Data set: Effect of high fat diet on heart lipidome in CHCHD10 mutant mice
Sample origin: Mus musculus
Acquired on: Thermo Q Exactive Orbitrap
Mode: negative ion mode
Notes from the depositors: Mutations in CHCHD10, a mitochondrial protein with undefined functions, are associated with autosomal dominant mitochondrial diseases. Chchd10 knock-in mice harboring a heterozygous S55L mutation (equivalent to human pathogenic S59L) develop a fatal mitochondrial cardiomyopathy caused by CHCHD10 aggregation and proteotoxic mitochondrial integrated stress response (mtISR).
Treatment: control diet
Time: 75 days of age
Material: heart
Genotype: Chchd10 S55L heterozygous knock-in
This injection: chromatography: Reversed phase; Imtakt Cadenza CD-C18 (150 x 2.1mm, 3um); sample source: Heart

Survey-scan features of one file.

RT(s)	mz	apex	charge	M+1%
856	216.4965	5.1e4	-	-
856	802.4644	4.8e4	-	-
858	734.4761	3.8e5	1	42
858	632.4925	2.8e5	1	39
858	795.5166	1.9e5	-	-
858	1017.4938	6.2e4	-	-
858	923.4890	6.1e4	-	-
859	917.4800	1.3e5	1	49
859	1129.4737	7.1e4	-	-
859	309.1704	6.7e4	-	-
859	857.6286	6.0e4	-	-
860	1055.4622	1.4e5	-	-
860	231.0867	6.2e4	-	-
860	1123.4485	5.8e4	-	-
860	412.3247	5.1e4	-	-
860	1016.4938	4.9e4	-	-
861	993.4928	5.3e5	1	70
861	214.3819	1.1e5	-	-
861	957.4414	1.1e5	-	-
861	977.4765	9.6e4	1	69
861	1024.4230	7.9e4	-	-
861	1166.9901	7.1e4	-	-
861	796.5196	7.1e4	-	-
861	1004.4657	5.2e4	-	-
861	961.4425	4.7e4	-	-
861	214.6329	4.6e4	-	-
861	764.5222	4.6e4	-	-
862	987.4768	2.8e5	1	50
862	915.4781	2.5e5	1	52
862	1061.4871	1.4e5	-	-
862	955.4905	1.1e5	1	36
862	1092.4085	4.8e4	-	-
863	1010.4807	1.9e5	1	55
863	999.4485	1.3e5	1	57
863	998.4463	1.2e5	-	-
863	892.5326	1.1e5	1	62
863	857.5873	1.0e5	-	-
863	1002.4469	7.2e4	1	68
863	1077.4570	5.7e4	-	-
863	947.4881	4.8e4	-	-
